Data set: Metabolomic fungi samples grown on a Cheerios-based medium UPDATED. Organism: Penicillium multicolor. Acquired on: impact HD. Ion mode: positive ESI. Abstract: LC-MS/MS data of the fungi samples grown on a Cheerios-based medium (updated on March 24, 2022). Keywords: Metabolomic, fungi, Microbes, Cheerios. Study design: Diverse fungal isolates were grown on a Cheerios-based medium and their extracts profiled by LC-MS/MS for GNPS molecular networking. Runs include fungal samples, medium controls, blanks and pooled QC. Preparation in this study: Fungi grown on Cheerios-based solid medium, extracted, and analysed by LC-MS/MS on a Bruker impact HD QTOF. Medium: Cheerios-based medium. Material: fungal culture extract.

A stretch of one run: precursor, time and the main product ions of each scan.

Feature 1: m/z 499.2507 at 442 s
"109.0989","27" "122.0955","47" "123.0409","100" "137.0567","52" "165.0517","29" "179.0691","31" "181.0815","70" "183.0616","29" "195.0981","47" "197.0799","34" "209.0780","44" "235.1301","38" "237.1108","61" "255.1188","60" "295.1510","47" "309.1676","25" "369.1880","29" "499.2490","29"

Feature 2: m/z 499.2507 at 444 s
"121.0618","23" "122.0952","53" "123.0411","100" "137.0563","29" "163.0727","32" "179.0669","28" "181.0834","56" "193.0820","42" "195.0984","67" "197.0777","29" "209.0782","46" "223.0924","32" "237.1106","49" "251.1220","28" "253.1023","39" "255.1199","60" "295.1504","61" "499.2453","24"

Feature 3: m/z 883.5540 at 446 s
"179.0672","1" "209.0773","1" "385.1627","1" "459.2376","1" "474.3799","1" "487.2311","1" "738.6303","1" "827.4872","3" "828.5013","1" "880.6853","1" "881.5439","2" "881.6848","1" "883.5542","100"

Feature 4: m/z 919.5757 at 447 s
"863.5124","3" "864.5140","1" "916.6143","1" "919.5759","100"

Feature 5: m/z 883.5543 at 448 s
"123.0396","3" "123.0799","1" "137.0550","1" "181.0814","1" "237.1058","1" "251.1272","1" "255.1226","2" "267.1240","1" "269.1334","1" "329.1555","1" "403.1898","1" "455.2167","1" "497.2317","1" "827.4948","3" "828.4932","1" "880.6849","1" "881.5416","2" "883.5543","100"

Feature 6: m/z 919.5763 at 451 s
"123.0390","1" "137.0570","1" "181.0820","1" "235.1290","1" "266.1482","1" "279.1584","1" "863.5107","2" "864.5051","1" "865.5198","1" "915.6120","1" "916.6146","2" "917.6195","1" "919.5747","100"

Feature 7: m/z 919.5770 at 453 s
"123.0401","3" "137.0561","2" "153.0513","1" "195.0978","2" "197.0764","2" "209.0789","1" "211.0953","1" "237.1098","1" "239.0876","1" "251.1255","1" "253.1037","1" "255.1183","1" "387.1970","1" "863.5151","2" "864.5155","2" "916.6140","6" "917.6192","5" "919.5769","100"

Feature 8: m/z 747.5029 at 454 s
"123.0418","3" "137.0570","2" "181.0839","3" "183.0638","1" "195.0966","2" "197.0788","2" "209.0755","2" "237.1092","2" "255.1180","3" "329.1567","2" "385.1795","2" "387.1990","3" "443.2237","2" "691.4372","3" "693.4531","2" "745.4866","8" "745.5807","2" "747.5027","100"

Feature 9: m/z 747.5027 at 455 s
"123.0405","1" "137.0559","2" "181.0819","1" "195.0993","1" "197.0782","1" "209.0797","1" "237.1093","1" "255.1212","1" "329.1569","1" "385.1846","1" "387.2092","1" "403.2502","1" "691.4410","3" "692.4421","2" "693.4523","2" "744.5387","3" "745.4859","9" "747.5027","100"

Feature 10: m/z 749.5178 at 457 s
"123.0409","2" "137.0556","3" "195.0975","1" "197.0772","2" "209.0773","2" "223.0939","1" "237.1082","2" "251.0904","2" "255.1202","2" "329.1564","2" "385.1845","1" "387.2031","2" "691.4382","1" "693.4542","3" "694.4626","1" "747.3987","2" "747.5010","28" "749.5179","100"

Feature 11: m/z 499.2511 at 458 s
"122.0961","62" "123.0408","69" "137.0571","37" "177.0911","31" "179.0690","30" "179.1057","33" "181.0821","100" "195.0995","35" "197.0798","43" "209.0778","38" "237.1113","42" "239.1219","33" "253.1066","33" "253.1452","45" "255.1195","67" "267.1190","33" "295.1526","49" "369.1864","35"

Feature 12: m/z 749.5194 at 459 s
"123.0407","2" "181.0843","2" "205.0865","3" "223.0965","2" "233.0778","2" "251.0911","14" "252.0954","4" "255.1208","3" "269.1042","4" "329.1571","3" "385.1829","2" "387.1973","3" "575.3600","3" "687.4836","4" "688.4918","3" "693.4534","4" "747.5038","58" "749.5182","100"
